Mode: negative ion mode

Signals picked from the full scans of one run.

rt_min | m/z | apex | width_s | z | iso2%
6.00 | 986.179 | 1.3e1 | 2 | - | -
6.00 | 594.018 | 9.4e0 | 5 | - | -
6.01 | 496.089 | 2.8e1 | 6 | - | -
6.01 | 474.093 | 2.3e1 | 6 | - | -
6.01 | 573.018 | 2.1e1 | 6 | - | -
6.01 | 530.027 | 1.3e1 | 5 | - | -
6.01 | 134.989 | 1.1e1 | 4 | - | -
6.01 | 179.880 | 1.0e1 | 4 | - | -
6.02 | 496.097 | 3.7e1 | 6 | - | -
6.02 | 487.111 | 1.3e1 | 3 | - | -
6.03 | 186.858 | 1.0e1 | 5 | - | -
6.03 | 1011.135 | 9.1e0 | 5 | - | -
6.04 | 969.220 | 3.0e1 | 4 | - | -
6.04 | 521.334 | 2.8e1 | 9 | - | -
6.04 | 226.869 | 1.6e1 | 3 | - | -
6.04 | 586.037 | 1.4e1 | 3 | - | -
6.04 | 478.312 | 1.4e1 | 3 | - | -
6.04 | 476.609 | 1.3e1 | 4 | - | -
6.05 | 449.068 | 1.4e1 | 5 | - | -
6.05 | 999.294 | 5.1e0 | 4 | - | -
6.06 | 592.165 | 3.0e1 | 4 | - | -
6.07 | 430.116 | 2.6e1 | 5 | - | -
6.07 | 146.931 | 1.3e1 | 7 | - | -
6.08 | 805.305 | 2.0e1 | 3 | - | -
6.08 | 178.979 | 1.1e1 | 5 | - | -
6.08 | 620.336 | 9.1e0 | 3 | - | -
6.09 | 575.288 | 5.1e0 | 5 | - | -
6.10 | 146.938 | 1.4e1 | 8 | - | -
6.10 | 134.985 | 1.2e1 | 4 | - | -
6.10 | 162.986 | 1.1e1 | 5 | - | -
6.10 | 763.254 | 6.1e0 | 4 | - | -
6.11 | 217.858 | 6.1e0 | 3 | - | -
6.12 | 225.112 | 1.7e1 | 4 | - | -
6.12 | 101.929 | 8.8e0 | 4 | - | -
6.12 | 161.044 | 5.1e0 | 5 | - | -
6.12 | 597.125 | 3.0e0 | 3 | - | -
6.12 | 712.181 | 3.0e0 | 4 | - | -
6.13 | 178.975 | 1.2e1 | 4 | - | -
6.13 | 448.058 | 9.1e0 | 3 | - | -
6.13 | 160.841 | 4.1e0 | 3 | - | -
